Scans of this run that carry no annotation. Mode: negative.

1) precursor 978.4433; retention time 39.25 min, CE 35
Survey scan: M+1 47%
502.4296;8%
520.4150;6%
571.4359;4%
589.5155;4%
607.3773;3%
631.4177;14%
688.4462;4%
700.3951;6%
718.4308;9%
736.4612;12%
787.5872;6%
801.4193;6%
813.4073;9%
819.4718;3%
831.5030;32%
849.4424;66%
924.4836;3%
930.5255;15%
942.3842;24%
948.5229;15%
959.6722;19%
960.4853;100%

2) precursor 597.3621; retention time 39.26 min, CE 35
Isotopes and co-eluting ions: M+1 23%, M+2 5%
299.3544;2%
510.4153;11%
535.4764;8%
553.4373;4%
567.4632;100%
579.3585;9%

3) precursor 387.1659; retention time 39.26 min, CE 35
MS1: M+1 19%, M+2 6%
112.9514;3%
118.9318;4%
142.9852;3%
147.0336;3%
163.0120;100%
179.0198;2%
207.0767;33%
209.1165;3%
225.1088;24%
279.3277;3%
296.1994;3%
324.2795;6%
325.3085;3%
342.2331;3%
343.2067;4%
356.4019;6%
357.2912;14%
368.1597;19%
369.1953;49%

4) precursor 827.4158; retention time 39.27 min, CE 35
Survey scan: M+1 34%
539.4694;4%
583.5814;6%
619.5229;10%
747.4623;6%
765.4645;100%
783.4238;53%
791.2902;2%
809.3356;40%

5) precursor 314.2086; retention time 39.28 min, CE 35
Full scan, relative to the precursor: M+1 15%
130.0201;100%
183.0312;26%
270.2650;28%

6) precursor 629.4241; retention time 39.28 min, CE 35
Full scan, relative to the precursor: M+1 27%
500.1352;2%
528.3700;3%
567.4466;4%
585.3304;100%
599.4887;4%
611.3659;16%

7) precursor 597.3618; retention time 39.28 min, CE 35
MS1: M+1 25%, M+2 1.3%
299.2222;2%
510.4761;9%
535.5869;6%
553.4055;4%
567.4319;100%
578.6011;3%
579.4114;8%

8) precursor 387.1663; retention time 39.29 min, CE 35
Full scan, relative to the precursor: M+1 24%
113.0494;5%
119.0129;4%
143.0986;4%
160.9883;3%
163.0616;100%
207.1465;29%
209.1781;4%
225.1172;22%
255.2673;2%
279.1620;6%
295.9968;2%
324.2176;2%
325.1733;5%
356.3494;3%
357.2637;19%
368.2295;16%
369.2280;60%

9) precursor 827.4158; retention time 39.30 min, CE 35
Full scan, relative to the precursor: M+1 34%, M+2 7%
539.4354;5%
583.5706;7%
619.3937;9%
747.3817;5%
765.4409;100%
783.4273;56%
791.4683;3%
808.7205;8%
809.3918;34%

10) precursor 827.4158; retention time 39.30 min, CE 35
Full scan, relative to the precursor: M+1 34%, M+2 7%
539.5290;4%
583.4286;9%
619.3990;9%
620.5067;2%
747.4193;6%
748.4788;2%
765.4440;100%
766.4243;42%
783.4644;61%
784.4377;22%
791.3917;3%
809.3704;46%
810.3969;20%

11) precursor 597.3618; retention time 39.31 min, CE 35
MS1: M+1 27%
299.2284;2%
510.4597;10%
535.4372;7%
553.5063;4%
567.4300;100%
578.3673;3%
579.3690;8%

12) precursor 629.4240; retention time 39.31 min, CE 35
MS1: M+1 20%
528.4727;4%
585.3196;100%
599.5140;3%
610.7309;6%
611.4694;11%
619.9869;2%

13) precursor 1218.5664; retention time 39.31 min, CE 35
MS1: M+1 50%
536.4355;9%
539.4457;3%
619.5244;22%
634.3654;6%
636.4771;3%
747.4411;12%
765.4298;10%
809.3773;7%
862.4340;3%
879.5486;10%
897.5248;4%
941.5376;8%
1138.3545;5%
1139.5364;18%
1156.4780;100%
1157.6064;20%
1174.5085;91%
1182.5106;4%
1183.4590;8%
1199.6895;16%
1200.5343;53%
1201.4518;54%

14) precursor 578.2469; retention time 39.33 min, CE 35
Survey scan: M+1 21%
429.2436;2%
542.3677;2%
559.5544;8%
560.3207;100%

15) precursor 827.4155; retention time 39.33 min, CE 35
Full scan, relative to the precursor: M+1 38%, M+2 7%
539.4335;5%
583.5054;6%
619.4331;10%
747.4146;7%
765.4545;100%
783.4308;50%
791.5824;3%
808.8658;11%
809.4698;35%

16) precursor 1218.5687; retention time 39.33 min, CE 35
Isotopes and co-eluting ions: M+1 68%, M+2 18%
536.3703;9%
619.4214;21%
634.3047;9%
636.3854;5%
654.4802;3%
747.4620;14%
765.4967;14%
809.4013;5%
879.4679;7%
897.4944;7%
941.4784;7%
1138.4021;4%
1139.4474;14%
1156.4972;100%
1157.4624;16%
1174.0070;10%
1174.6241;86%
1182.5752;5%
1183.4631;7%
1199.4890;10%
1200.5569;55%
1201.5498;52%

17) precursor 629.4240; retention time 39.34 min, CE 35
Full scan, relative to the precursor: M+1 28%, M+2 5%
314.3488;4%
500.4315;3%
528.5724;3%
567.4455;3%
584.6719;10%
585.3777;100%
598.4406;2%
599.3101;2%
611.2443;42%
612.3511;2%
620.1168;4%

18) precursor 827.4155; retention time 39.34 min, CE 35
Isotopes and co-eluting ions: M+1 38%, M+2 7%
539.4528;5%
540.4510;3%
583.4470;10%
584.5128;4%
619.3979;7%
620.4838;4%
663.2841;2%
747.3837;5%
748.5314;3%
765.4147;100%
766.4299;57%
783.4404;60%
784.4337;30%
791.3767;3%
809.4133;52%
810.3885;29%

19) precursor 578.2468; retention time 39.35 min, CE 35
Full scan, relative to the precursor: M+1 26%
429.2819;2%
560.2742;100%

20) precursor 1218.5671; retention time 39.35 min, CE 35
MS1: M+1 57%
536.2586;10%
619.4491;20%
634.2849;9%
637.4604;2%
654.4727;3%
747.4390;12%
765.3812;11%
809.4549;7%
879.4204;7%
897.5015;5%
923.4434;2%
941.4248;7%
1138.4357;4%
1139.4985;11%
1156.4819;100%
1157.4896;15%
1174.5024;85%
1182.3859;5%
1183.4965;6%
1199.6477;10%
1200.5576;44%
1201.4866;47%

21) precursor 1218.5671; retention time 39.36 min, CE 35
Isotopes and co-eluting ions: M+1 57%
536.3788;9%
619.3558;19%
620.4462;5%
634.2725;8%
636.5204;4%
747.3519;14%
765.3962;13%
809.4077;10%
879.4113;7%
897.5378;5%
941.4589;10%
1139.5229;13%
1140.5808;5%
1156.5369;100%
1157.5171;50%
1158.5986;5%
1174.4775;97%
1175.5396;34%
1183.4750;10%
1200.4818;59%
1201.4707;82%
1202.5212;17%

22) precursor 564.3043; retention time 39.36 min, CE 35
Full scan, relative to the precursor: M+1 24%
186.1294;3%
198.1256;2%
216.1616;4%
258.1221;3%
339.1884;3%
364.3308;3%
369.3565;5%
431.3935;2%
445.2984;4%
457.4705;2%
475.3786;9%
516.3520;3%
519.4247;4%
520.3762;5%
534.3608;100%
546.3174;63%

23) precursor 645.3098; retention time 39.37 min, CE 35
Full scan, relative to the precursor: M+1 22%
294.2621;3%
398.2556;3%
496.3430;7%
514.2403;15%
601.5230;2%
609.4388;35%
614.4675;4%
626.3975;30%
627.3491;100%

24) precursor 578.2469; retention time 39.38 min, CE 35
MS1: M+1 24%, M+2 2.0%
560.2451;100%

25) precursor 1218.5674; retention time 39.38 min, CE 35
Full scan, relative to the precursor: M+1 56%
536.3660;12%
619.4014;21%
620.4214;5%
634.3344;12%
747.3755;15%
765.4206;13%
809.3654;9%
879.4020;8%
897.4609;6%
941.4714;11%
1139.5034;14%
1140.4414;6%
1156.4977;100%
1157.4728;60%
1158.5917;6%
1174.5184;100%
1175.5117;41%
1183.4830;9%
1184.4612;5%
1200.4915;60%
1201.4941;84%
1202.4955;20%

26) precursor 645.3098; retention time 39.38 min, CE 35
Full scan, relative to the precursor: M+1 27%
294.2791;3%
398.3049;3%
496.3268;8%
514.2822;16%
609.3326;36%
614.4379;4%
626.4882;42%
627.3618;100%

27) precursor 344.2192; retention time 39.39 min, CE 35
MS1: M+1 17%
130.0988;3%
300.2184;100%

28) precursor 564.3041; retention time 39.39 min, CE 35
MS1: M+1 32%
186.0625;3%
198.1120;3%
216.1515;4%
258.1239;2%
339.3535;3%
364.2239;4%
369.3907;3%
445.4167;6%
457.2963;2%
475.2995;9%
516.3817;2%
519.3514;4%
520.4193;4%
534.3672;100%
545.2142;2%
546.3715;58%

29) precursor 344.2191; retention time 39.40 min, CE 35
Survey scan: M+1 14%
130.0738;3%
300.2292;100%

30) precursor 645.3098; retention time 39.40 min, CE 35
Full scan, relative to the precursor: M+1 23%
294.2652;3%
300.2995;2%
344.2982;3%
398.3040;2%
496.2634;8%
514.3858;14%
609.3506;34%
614.4071;3%
626.4871;30%
627.3813;100%

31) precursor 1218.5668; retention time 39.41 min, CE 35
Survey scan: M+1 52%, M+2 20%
536.4001;12%
619.4180;24%
620.3508;5%
634.3069;10%
636.5024;4%
747.3800;15%
765.3947;13%
809.3682;12%
879.4305;7%
897.5026;6%
941.5253;10%
1139.4846;19%
1140.4628;5%
1156.4523;98%
1157.5056;62%
1158.4333;8%
1174.5121;100%
1175.6118;39%
1183.4862;12%
1200.4998;59%
1201.4839;85%
1202.5109;21%

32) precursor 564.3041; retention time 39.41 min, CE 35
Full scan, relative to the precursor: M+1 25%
186.1906;2%
198.0908;3%
216.0820;3%
258.2449;2%
299.2683;2%
339.3483;2%
364.3440;3%
369.3933;4%
445.3088;5%
457.4105;2%
475.2952;9%
516.4462;2%
520.4386;5%
534.4435;100%
546.3694;60%

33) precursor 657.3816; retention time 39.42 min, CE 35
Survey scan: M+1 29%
241.2311;12%
266.2347;13%
298.2486;23%
309.3024;7%
310.1641;9%
327.3267;25%
328.2078;69%
329.2280;10%
508.4312;17%
552.3328;26%
553.4047;12%
556.4084;11%
570.4714;27%
571.5307;8%
595.4756;33%
596.5449;14%
613.4026;22%
614.3954;19%
627.4384;100%
628.5185;50%
639.4473;58%
640.3911;54%

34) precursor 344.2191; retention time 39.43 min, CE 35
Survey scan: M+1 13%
130.0104;3%
300.2087;100%

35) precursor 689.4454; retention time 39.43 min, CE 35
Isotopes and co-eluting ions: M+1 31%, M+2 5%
300.2955;51%
344.2223;100%
373.2894;2%
574.3987;2%
601.6020;2%
626.4653;3%
627.3233;9%
644.4144;6%
645.3843;23%
647.0594;2%
653.3822;6%
654.2589;2%
659.4565;4%
667.2783;3%
670.5316;12%
671.4407;62%
672.4852;3%
673.9536;2%
679.7680;4%

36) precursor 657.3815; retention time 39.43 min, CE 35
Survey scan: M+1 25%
241.2139;14%
266.1851;12%
298.2231;24%
309.3438;7%
327.3856;22%
328.2501;60%
329.2466;8%
508.4022;13%
509.4032;6%
552.3367;26%
553.4290;7%
556.3622;11%
570.4263;25%
571.5261;7%
595.4785;24%
596.4667;11%
613.4322;25%
614.4347;12%
627.4594;100%
628.5150;37%
639.4092;49%
640.4714;40%

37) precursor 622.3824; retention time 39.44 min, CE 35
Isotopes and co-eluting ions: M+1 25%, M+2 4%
381.4607;8%
404.2593;7%
491.5716;11%
493.4164;5%
507.4853;5%
517.2760;4%
521.3687;7%
548.3196;20%
559.3191;4%
560.2148;12%
562.3958;4%
568.0122;4%
575.7535;4%
577.5900;4%
578.3597;88%
588.3918;10%
592.1718;22%
592.7900;7%
600.1336;6%
604.1460;100%
605.2692;11%
612.9542;4%

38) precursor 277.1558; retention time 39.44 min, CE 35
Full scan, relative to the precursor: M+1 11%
103.0593;7%
128.9874;94%
147.0328;82%
164.0330;100%
233.1411;63%

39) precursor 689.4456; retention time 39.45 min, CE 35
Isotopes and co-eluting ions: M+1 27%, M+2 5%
256.1884;5%
300.1695;60%
344.2390;100%
626.4426;2%
627.4890;3%
644.4263;4%
645.3862;10%
653.2584;2%
658.4788;2%
670.3974;8%
671.4485;32%
680.3764;4%

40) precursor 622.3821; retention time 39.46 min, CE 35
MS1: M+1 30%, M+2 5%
228.1141;13%
264.9161;20%
274.2144;16%
323.3707;14%
335.1083;21%
345.2945;15%
365.3753;18%
393.2706;20%
397.1938;14%
408.0873;17%
409.3111;20%
413.2188;29%
415.3989;30%
452.0585;22%
454.5302;14%
485.7850;22%
507.3044;20%
520.0806;21%
549.5473;19%
579.4197;26%
592.4387;22%
604.4135;100%

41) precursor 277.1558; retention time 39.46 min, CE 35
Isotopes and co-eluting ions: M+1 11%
103.0102;4%
129.0182;100%
146.9648;77%
164.0120;99%
233.2064;50%
259.1891;2%

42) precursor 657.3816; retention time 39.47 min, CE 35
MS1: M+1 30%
223.2044;6%
241.2407;10%
266.2000;13%
298.2719;21%
310.2683;7%
327.3480;26%
328.2331;66%
329.3401;9%
508.4031;16%
552.3713;25%
553.4200;8%
556.3730;13%
570.4337;24%
571.5096;9%
595.4451;33%
596.4691;14%
613.4486;34%
614.4070;16%
627.4520;100%
628.4570;37%
639.4162;67%
640.3917;39%

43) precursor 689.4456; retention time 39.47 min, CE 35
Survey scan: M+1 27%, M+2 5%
256.2748;3%
300.2827;46%
301.3289;8%
344.2274;99%
345.3131;16%
490.4329;4%
542.4907;4%
560.6002;4%
575.3646;4%
628.5206;6%
637.2742;6%
645.4255;10%
646.3511;28%
654.2394;22%
655.2775;9%
659.6667;4%
660.4503;7%
671.6907;39%
672.4219;100%
673.4099;3%
680.8825;6%
681.5662;3%

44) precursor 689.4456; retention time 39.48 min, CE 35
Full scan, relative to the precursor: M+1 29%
256.1056;3%
489.4830;3%
542.3782;5%
573.9240;11%
602.2515;5%
603.2198;3%
627.3696;12%
629.1699;3%
635.4176;4%
636.7559;4%
637.9995;4%
644.9224;14%
645.5516;41%
647.1373;8%
653.5711;6%
654.5693;4%
659.0005;8%
659.6420;6%
668.5479;4%
670.7128;12%
671.3948;100%
680.0143;10%

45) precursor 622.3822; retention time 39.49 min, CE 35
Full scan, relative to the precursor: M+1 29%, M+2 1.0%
335.3519;12%
336.2904;10%
344.2220;31%
356.3617;6%
382.3741;7%
460.5029;9%
484.0397;6%
491.2227;12%
494.4247;7%
506.3342;7%
521.4615;13%
548.2155;7%
560.2733;14%
578.4058;85%
579.2359;11%
587.3557;7%
592.0477;16%
592.7742;7%
603.8066;31%
604.4971;100%
605.4513;11%
606.9299;6%

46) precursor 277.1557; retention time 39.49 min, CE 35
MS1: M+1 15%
103.0225;5%
129.0139;100%
147.0143;84%
164.0280;96%
233.2272;54%

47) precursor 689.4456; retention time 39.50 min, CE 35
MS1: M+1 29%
300.1694;18%
344.2495;39%
345.3217;7%
560.3752;3%
561.4487;3%
574.4258;4%
575.3354;3%
600.6613;3%
602.4246;3%
610.3018;3%
628.4995;7%
637.0829;8%
645.4809;8%
646.5179;29%
654.2733;19%
655.2836;15%
659.3832;7%
660.4891;8%
671.5412;30%
672.4059;100%
673.3976;3%
680.9245;11%

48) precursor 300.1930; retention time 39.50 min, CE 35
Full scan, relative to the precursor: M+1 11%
130.0789;100%
143.0595;5%
169.0517;20%
170.1381;15%
171.0790;2%
183.0893;5%
187.1026;4%
214.1270;12%
227.1924;23%
228.0949;5%
256.1811;89%
282.2161;5%

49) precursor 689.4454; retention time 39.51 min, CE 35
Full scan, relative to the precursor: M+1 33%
256.1470;3%
300.2080;27%
301.2001;3%
344.1922;61%
345.3271;6%
574.5159;3%
575.4604;4%
600.3218;3%
628.4136;5%
637.4653;3%
645.3386;5%
646.4918;29%
653.7206;2%
654.3359;20%
655.3741;10%
659.2928;3%
660.5383;6%
671.5508;23%
672.3431;100%
673.3829;6%
680.7452;12%
681.7288;4%

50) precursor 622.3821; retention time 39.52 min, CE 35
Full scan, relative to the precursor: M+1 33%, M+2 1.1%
194.0905;7%
195.0495;10%
398.3293;9%
407.4131;10%
455.5425;14%
457.9316;10%
479.1603;28%
489.2042;10%
494.3881;12%
495.1967;9%
507.4747;11%
509.5719;15%
522.2480;10%
535.4612;10%
549.2161;8%
551.4600;19%
579.3195;74%
592.0946;10%
593.4229;37%
605.2910;100%
606.2946;16%
613.8302;8%

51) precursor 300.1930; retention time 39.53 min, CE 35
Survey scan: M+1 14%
129.9756;100%
143.1316;3%
169.0002;21%
170.1393;13%
171.2116;2%
183.1646;6%
187.1049;4%
214.1143;13%
215.1391;2%
227.1631;20%
228.1381;4%
256.1939;96%
282.2986;4%

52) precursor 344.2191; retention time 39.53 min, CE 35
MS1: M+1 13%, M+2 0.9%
130.0485;3%
300.2219;54%
301.2296;100%

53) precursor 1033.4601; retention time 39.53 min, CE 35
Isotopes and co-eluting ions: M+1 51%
388.2711;16%
516.2074;3%
517.3989;2%
534.2402;3%
609.4333;3%
626.3076;21%
643.3815;4%
645.4249;69%
663.3380;6%
773.4010;9%
774.5153;15%
791.4569;17%
858.5221;9%
871.3354;33%
888.5417;12%
902.3656;9%
905.5613;11%
954.4448;3%
997.3936;4%
998.5684;6%
1015.4486;59%
1016.4879;100%

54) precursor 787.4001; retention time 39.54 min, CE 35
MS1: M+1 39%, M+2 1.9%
743.4273;3%
769.4045;100%

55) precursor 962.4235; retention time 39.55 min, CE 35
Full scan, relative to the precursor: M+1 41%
388.3245;12%
517.3426;4%
532.2316;2%
534.3605;3%
555.3133;14%
627.3550;3%
645.3739;85%
663.3752;3%
755.6137;3%
773.4821;12%
774.4803;16%
787.4549;7%
791.3786;24%
831.3780;6%
871.4768;15%
888.4678;6%
926.4084;3%
927.4747;8%
928.5859;3%
943.5402;18%
944.5623;72%
945.5142;100%

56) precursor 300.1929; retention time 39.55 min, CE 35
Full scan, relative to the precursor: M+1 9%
129.9925;96%
143.1123;5%
169.0161;22%
170.1375;11%
183.0879;4%
187.0655;4%
214.1046;8%
227.1215;16%
228.2272;3%
256.2813;100%
282.2193;5%

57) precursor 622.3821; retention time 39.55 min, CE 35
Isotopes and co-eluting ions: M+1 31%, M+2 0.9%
251.0748;8%
312.1314;16%
413.4216;6%
415.3981;7%
437.4698;8%
440.8049;7%
455.3286;16%
460.5533;6%
479.3063;14%
494.3609;12%
504.2624;7%
521.9080;8%
522.6218;17%
525.4588;8%
561.5807;10%
562.4496;12%
575.5427;9%
579.1557;100%
593.0214;46%
593.7427;17%
605.4255;81%
606.0422;6%

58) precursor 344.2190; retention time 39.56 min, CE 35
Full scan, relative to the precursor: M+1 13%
130.0623;2%
300.2395;49%
301.2129;100%

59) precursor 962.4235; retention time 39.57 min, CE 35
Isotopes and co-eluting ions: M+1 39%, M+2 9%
388.3373;15%
517.4359;2%
532.3988;2%
534.4081;3%
538.3290;2%
555.3306;11%
627.3632;3%
645.3905;83%
663.3783;5%
756.5020;3%
773.4125;14%
774.3813;20%
787.4698;7%
791.4232;24%
831.4938;6%
871.4166;17%
888.5322;7%
900.4097;2%
927.4095;13%
943.4637;14%
944.5665;67%
945.5208;100%

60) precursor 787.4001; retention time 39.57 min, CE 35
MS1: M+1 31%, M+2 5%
725.5209;2%
743.5740;6%
769.3801;100%

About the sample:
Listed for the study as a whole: food metagenome, blank sample
Acquired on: LTQ-FT (Thermo Fisher Scientific)
Run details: food: Natto; organism: food metagenome
Data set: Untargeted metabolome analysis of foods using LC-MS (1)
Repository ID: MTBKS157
